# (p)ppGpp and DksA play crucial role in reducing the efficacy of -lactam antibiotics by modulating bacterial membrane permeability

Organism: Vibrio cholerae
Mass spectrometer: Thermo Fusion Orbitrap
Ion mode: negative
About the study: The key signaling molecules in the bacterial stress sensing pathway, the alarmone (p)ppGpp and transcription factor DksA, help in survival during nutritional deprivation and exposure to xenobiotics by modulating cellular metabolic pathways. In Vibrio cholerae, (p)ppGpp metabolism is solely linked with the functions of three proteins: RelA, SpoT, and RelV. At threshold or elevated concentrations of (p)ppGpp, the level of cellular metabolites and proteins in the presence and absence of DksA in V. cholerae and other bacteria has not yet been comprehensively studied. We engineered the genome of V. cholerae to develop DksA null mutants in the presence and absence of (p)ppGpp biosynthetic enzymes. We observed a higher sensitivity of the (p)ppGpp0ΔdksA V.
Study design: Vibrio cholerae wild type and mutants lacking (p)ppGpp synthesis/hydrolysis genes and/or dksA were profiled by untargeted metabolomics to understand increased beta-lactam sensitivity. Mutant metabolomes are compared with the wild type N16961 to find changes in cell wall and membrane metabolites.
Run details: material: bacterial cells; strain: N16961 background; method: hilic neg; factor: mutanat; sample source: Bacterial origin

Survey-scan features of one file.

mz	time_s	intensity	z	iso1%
243.1239	77	1.6e4	-	-
273.1346	77	1.3e4	-	-
287.1502	77	1.3e4	-	-
275.1503	77	1.3e4	-	-
213.1133	77	1.2e4	-	-
215.0925	77	1.2e4	-	-
211.0976	77	1.0e4	-	-
676.4930	77	1.0e4	-	-
227.0926	77	1.0e4	-	-
217.1082	77	9.8e3	-	-
127.0763	77	9.5e3	-	-
229.1082	77	9.1e3	-	-
385.1871	77	8.0e3	-	-
116.0796	77	6.2e3	-	-
676.4567	79	5.0e4	1	46
179.0349	79	4.9e4	-	-
128.0174	79	4.2e4	-	-
334.2601	79	4.1e4	-	-
167.0360	79	4.0e4	-	-
243.1603	79	3.6e4	-	-
227.0133	79	3.3e4	-	-
678.4729	79	3.3e4	-	-
80.9166	79	3.2e4	-	-
78.9187	79	3.0e4	-	-
313.1196	79	3.0e4	-	-
674.4775	79	3.0e4	1	42
832.5350	79	3.0e4	-	-
343.1400	79	2.6e4	-	-
195.0411	79	2.6e4	-	-
172.0073	79	2.0e4	-	-
199.0976	79	1.7e4	-	-
385.3075	79	1.7e4	-	-
126.0017	79	1.7e4	-	-
261.1345	79	1.7e4	-	-
123.0450	79	1.5e4	-	-
171.0661	79	1.3e4	-	-
208.0286	79	1.3e4	-	-
151.0430	79	1.1e4	-	-
173.0819	79	9.2e3	-	-
728.4878	79	8.6e3	-	-
187.0611	79	8.6e3	-	-
624.4345	81	3.4e4	1	39
224.1657	81	3.1e4	-	-
161.0818	81	2.5e4	-	-
649.7135	81	2.4e4	-	-
613.2654	81	1.7e4	-	-
172.0978	81	1.7e4	-	-
185.0091	81	1.0e4	-	-
770.4958	81	9.9e3	-	-
338.2451	83	4.4e4	1	17
232.9755	83	4.3e4	-	-
614.2731	83	3.6e4	2	58
610.4188	83	3.2e4	-	-
243.1715	83	2.4e4	-	-
763.4286	83	2.3e4	-	-
760.4100	83	2.2e4	-	-
772.4541	83	2.2e4	-	-
627.2813	83	2.2e4	2	48
381.2509	83	2.1e4	-	-
760.4542	83	1.7e4	-	-
788.4411	83	1.5e4	1	68
764.4220	83	1.4e4	-	-
646.3372	83	1.2e4	-	-
746.4375	83	1.1e4	-	-
236.9713	83	8.5e3	-	-
218.9598	83	8.5e3	-	-
124.0402	83	6.4e3	-	-
418.1714	84	4.8e4	1	14
533.2533	84	2.9e4	1	23
514.6734	84	2.9e4	-	-
539.3452	84	2.7e4	-	-
513.6653	84	2.3e4	2	54
99.0450	84	2.3e4	-	-
201.0255	84	2.0e4	-	-
91.0035	84	1.8e4	-	-
268.1669	84	1.5e4	-	-
130.0872	84	1.2e4	-	-
462.2613	84	9.5e3	-	-
296.0825	84	9.2e3	-	-
838.3553	84	8.5e3	-	-
257.0071	84	8.1e3	-	-
510.2827	84	7.8e3	-	-
532.2592	84	6.1e3	-	-
164.0716	84	6.1e3	-	-
500.6579	86	4.3e4	2	41
499.6499	86	3.9e4	2	31
202.9874	86	2.7e4	-	-
313.1771	86	2.3e4	-	-
176.0386	86	2.3e4	-	-
234.9759	86	2.0e4	-	-
508.6551	86	1.9e4	-	-
356.1036	86	1.6e4	-	-
95.0249	86	1.2e4	-	-
486.3187	86	1.1e4	-	-
375.2190	86	8.9e3	-	-
306.1593	86	8.9e3	-	-
227.0050	86	8.3e3	-	-
71.0500	86	7.5e3	-	-
132.9463	88	4.4e4	-	-
133.0505	88	3.0e4	-	-
143.9155	88	2.2e4	-	-
119.0168	88	1.8e4	-	-
231.9504	88	1.6e4	-	-
179.0381	88	1.6e4	-	-
160.9412	88	1.6e4	-	-
99.9256	88	1.3e4	-	-
93.0344	88	1.1e4	-	-
88.0402	88	9.4e3	-	-
342.0880	88	9.3e3	-	-
174.0230	88	9.0e3	-	-
162.0784	88	8.2e3	-	-
288.1566	88	7.1e3	-	-
167.8775	88	6.6e3	-	-
406.9496	88	5.2e3	-	-
187.0098	88	5.2e3	-	-
197.1547	88	5.2e3	-	-
112.9879	90	4.7e4	-	-
514.3249	90	4.2e4	1	24
134.0471	90	3.6e4	-	-
120.9276	90	1.8e4	-	-
118.9181	90	1.8e4	-	-
229.9889	90	1.7e4	-	-
116.9723	90	1.6e4	-	-
134.9433	90	1.6e4	-	-
102.9567	90	1.4e4	-	-
109.0406	90	1.2e4	-	-
300.8694	90	9.3e3	-	-
387.2754	90	8.8e3	-	-
391.0212	90	8.7e3	-	-
106.0409	90	8.4e3	-	-
116.0715	90	6.8e3	-	-
276.8249	90	5.7e3	-	-
348.9253	90	5.5e3	-	-
139.9754	90	4.8e3	-	-
382.8865	90	4.8e3	-	-
112.9855	92	2.6e4	-	-
138.0559	92	2.2e4	-	-
317.0993	92	9.3e3	-	-
761.4573	92	8.2e3	-	-
314.7311	92	8.0e3	-	-
147.0298	92	7.9e3	-	-
213.8799	92	5.9e3	-	-
123.9019	92	5.6e3	-	-
110.0358	92	4.9e3	-	-
211.1340	92	4.8e3	-	-
153.8685	93	5.2e4	-	-
96.9696	93	4.6e4	-	-
155.0016	93	4.2e4	-	-
155.8655	93	3.7e4	-	-
259.8164	93	2.9e4	-	-
673.9653	93	2.3e4	-	-
117.9285	93	1.9e4	-	-
98.9667	93	1.8e4	-	-
135.9208	93	1.7e4	-	-
119.9468	93	1.5e4	-	-
686.9733	93	1.4e4	-	-
687.9807	93	1.1e4	-	-
886.2727	93	1.1e4	-	-
166.8336	93	9.6e3	-	-
169.8771	93	8.1e3	-	-
137.9178	93	7.7e3	-	-
706.3549	93	6.7e3	-	-
158.9117	93	6.1e3	-	-
118.9267	93	6.0e3	-	-
248.9734	93	5.5e3	-	-
118.9694	93	5.4e3	-	-
299.2593	93	5.2e3	-	-
160.9114	93	4.8e3	-	-
406.6296	95	4.5e4	-	-
316.7230	95	4.2e4	-	-
408.6268	95	3.5e4	-	-
336.6915	95	3.5e4	-	-
482.5595	95	3.1e4	-	-
318.7202	95	2.6e4	-	-
480.5622	95	2.5e4	-	-
242.7903	95	2.4e4	-	-
484.5569	95	2.3e4	-	-
404.6325	95	2.1e4	-	-
410.6240	95	2.1e4	-	-
240.7933	95	2.1e4	-	-
314.7259	95	2.0e4	-	-
241.1195	95	1.8e4	-	-
556.4921	95	1.7e4	-	-
390.6556	95	1.7e4	-	-
392.6528	95	1.5e4	-	-
262.7589	95	1.5e4	-	-
558.4892	95	1.5e4	-	-
158.8466	95	1.4e4	-	-
466.5855	95	1.4e4	-	-
810.3424	95	1.3e4	-	-
464.5878	95	1.2e4	-	-
554.4947	95	1.2e4	-	-
478.5650	95	1.1e4	-	-
121.0405	95	1.1e4	-	-
486.5541	95	1.1e4	-	-
320.7174	95	1.0e4	-	-
812.3395	95	1.0e4	-	-
721.4932	95	1.0e4	-	-
845.6585	95	1.0e4	-	-
540.5180	95	9.8e3	-	-
836.3582	95	9.1e3	-	-
215.0231	95	8.5e3	-	-
394.6502	95	8.5e3	-	-
884.2753	95	7.7e3	-	-
186.1135	95	7.2e3	-	-
177.0404	95	6.8e3	-	-
114.9339	95	6.6e3	-	-
134.8659	95	6.5e3	-	-
96.0089	95	5.7e3	-	-
736.4096	97	5.3e4	1	35
277.0598	97	4.7e4	-	-
762.4254	97	4.1e4	-	-
194.9058	97	3.9e4	-	-
222.9681	97	3.8e4	-	-
115.9205	97	3.7e4	-	-
170.9968	97	3.7e4	-	-
132.9000	97	3.4e4	-	-
332.0592	97	3.3e4	-	-
166.8349	97	3.2e4	-	-
181.0506	97	3.1e4	-	-
137.8917	97	2.8e4	-	-
166.9837	97	2.6e4	-	-
164.8378	97	2.5e4	-	-
87.0450	97	2.4e4	-	-
335.0766	97	2.4e4	-	-
186.8285	97	2.3e4	-	-
166.8365	97	2.2e4	-	-
96.9220	97	1.8e4	-	-
279.0570	97	1.5e4	-	-
100.9334	97	1.4e4	-	-
168.8319	97	1.4e4	-	-
168.8575	97	1.3e4	-	-
334.0561	97	1.3e4	-	-
111.0086	97	1.2e4	-	-
312.1722	97	1.2e4	-	-
161.8422	97	1.1e4	-	-
166.8605	97	1.1e4	-	-
323.0345	97	1.1e4	-	-
244.7875	97	1.1e4	-	-
144.9233	97	9.8e3	-	-
163.8393	97	9.7e3	-	-
135.9709	97	9.4e3	-	-
203.0496	97	8.2e3	-	-
660.9576	97	7.5e3	-	-
138.8899	97	7.3e3	-	-
157.0141	97	7.3e3	-	-
720.4354	97	7.0e3	-	-
192.9586	97	6.8e3	-	-
645.4509	97	6.7e3	-	-
194.0282	97	6.5e3	-	-
182.0458	97	6.2e3	-	-
91.0300	97	5.9e3	-	-
118.0008	97	5.5e3	-	-
331.1498	97	5.4e3	-	-
159.0298	97	5.3e3	-	-
345.0609	99	4.7e4	1	14
208.9346	99	2.6e4	-	-
202.9605	99	1.6e4	-	-
210.9316	99	1.3e4	-	-
881.6353	99	1.2e4	-	-
94.9807	99	1.1e4	-	-
221.9707	99	1.1e4	-	-
227.1038	99	9.2e3	-	-
108.0215	99	7.2e3	-	-
175.0248	99	7.2e3	-	-
694.4754	99	6.3e3	-	-
393.2780	99	5.2e3	-	-
130.8890	100	1.3e4	-	-
173.0042	100	6.8e3	-	-
114.0195	100	5.8e3	-	-
156.0432	100	4.8e3	-	-
158.9390	102	5.0e4	-	-
116.0038	102	8.8e3	-	-
178.8408	102	7.3e3	-	-
110.8998	104	5.0e4	-	-
112.8969	104	4.3e4	-	-
161.9051	104	1.5e4	-	-
144.0301	104	9.3e3	-	-
114.8940	104	8.9e3	-	-
176.8433	104	8.5e3	-	-
166.0509	106	3.1e4	-	-
308.2364	106	2.4e4	-	-
844.3172	106	1.9e4	-	-
148.8637	106	7.5e3	-	-
772.9808	106	5.5e3	-	-
842.9853	108	1.5e4	-	-
146.9965	108	1.0e4	-	-
985.6592	108	9.1e3	-	-
301.0705	108	8.6e3	-	-
310.2335	108	6.8e3	-	-
161.0091	109	3.5e4	-	-
216.9055	109	1.5e4	-	-
846.9791	109	1.4e4	-	-
362.2469	109	1.3e4	-	-
163.9021	109	1.2e4	-	-
182.0225	111	2.0e4	-	-
130.9572	111	1.1e4	-	-
844.2377	111	1.1e4	-	-
948.2469	111	8.6e3	-	-
229.1559	111	8.4e3	-	-
411.2251	111	7.9e3	-	-
300.0671	113	5.5e4	-	-
504.6360	113	6.3e3	-	-
843.2390	115	1.2e4	2	91
781.0091	115	1.2e4	-	-
505.9673	115	9.8e3	-	-
103.0399	115	6.5e3	-	-
444.6560	116	2.3e4	-	-
931.2614	116	1.9e4	-	-
702.9754	116	1.5e4	-	-
846.3145	116	1.4e4	-	-
949.7446	116	1.3e4	-	-
844.9833	118	2.3e4	-	-
845.6484	118	1.5e4	-	-
986.9901	118	1.4e4	-	-
769.3324	118	1.2e4	-	-
623.3310	118	1.2e4	-	-
988.3226	118	1.0e4	-	-
514.9945	118	9.3e3	-	-
791.9797	118	9.3e3	-	-
474.4529	118	6.5e3	-	-
766.6697	120	3.1e4	-	-
871.3446	120	2.7e4	-	-
927.6765	120	2.2e4	-	-
877.2596	120	1.3e4	-	-
979.6821	120	1.3e4	-	-
763.3410	120	1.3e4	-	-
840.3371	120	1.2e4	-	-
624.6620	120	1.2e4	-	-
696.3316	120	1.2e4	-	-
929.0086	120	1.0e4	-	-
946.2598	120	9.8e3	-	-
700.3125	120	9.2e3	-	-
872.0105	122	2.5e4	-	-
930.7626	122	1.6e4	-	-
589.3266	122	1.6e4	-	-
818.3421	122	1.3e4	-	-
878.7578	122	1.1e4	2	103
570.9931	122	1.0e4	-	-
841.7409	122	9.6e3	2	124
768.0011	124	2.4e4	-	-
481.9888	124	2.4e4	-	-
875.3393	124	2.1e4	-	-
516.9913	124	2.0e4	-	-
640.9986	124	2.0e4	-	-
604.9973	124	1.9e4	-	-
461.6583	124	1.6e4	-	-
748.3365	124	1.3e4	-	-
984.0091	124	1.3e4	-	-
443.3246	124	1.2e4	-	-
426.3227	124	1.1e4	-	-
597.4948	124	1.1e4	-	-
514.6616	124	1.0e4	-	-
603.6661	124	7.7e3	-	-
841.3350	125	2.5e4	-	-
932.2603	125	1.8e4	-	-
926.3457	125	1.7e4	-	-
819.6736	125	1.4e4	-	-
804.0022	125	1.4e4	-	-
728.0057	125	1.3e4	-	-
483.3204	125	1.2e4	-	-
747.6704	125	1.2e4	-	-
944.2628	125	1.1e4	2	121
948.7465	125	1.1e4	-	-
821.6702	125	1.1e4	-	-
596.4965	125	9.4e3	-	-
684.6418	125	8.8e3	-	-
783.0063	127	3.3e4	-	-
697.9959	127	2.7e4	-	-
220.9380	127	2.6e4	-	-
675.0025	127	1.7e4	-	-
837.7574	127	1.6e4	2	134
840.5033	127	1.6e4	-	-
277.4782	127	1.5e4	-	-
787.0001	127	1.5e4	-	-
694.3347	127	1.4e4	-	-
836.3425	127	1.3e4	-	-
904.2599	127	1.1e4	-	-
730.5021	127	9.5e3	-	-
945.0116	129	4.4e4	2	87
834.6785	129	3.5e4	3	85
677.6652	129	3.1e4	-	-
678.3312	129	2.6e4	-	-
782.3407	129	2.5e4	-	-
942.0159	129	2.5e4	-	-
435.4893	129	2.4e4	-	-
732.0002	129	2.3e4	-	-
786.3346	129	2.2e4	-	-
800.6740	129	2.2e4	-	-
551.3285	129	2.1e4	-	-
550.6626	129	1.6e4	-	-
443.9904	129	1.5e4	-	-
877.7589	129	1.4e4	2	88
835.7601	129	1.3e4	-	-
928.3425	129	1.3e4	-	-
799.3428	129	1.2e4	-	-
606.9944	129	1.2e4	-	-
889.0119	129	1.1e4	-	-
674.3370	129	1.1e4	-	-
515.9927	131	4.0e4	-	-
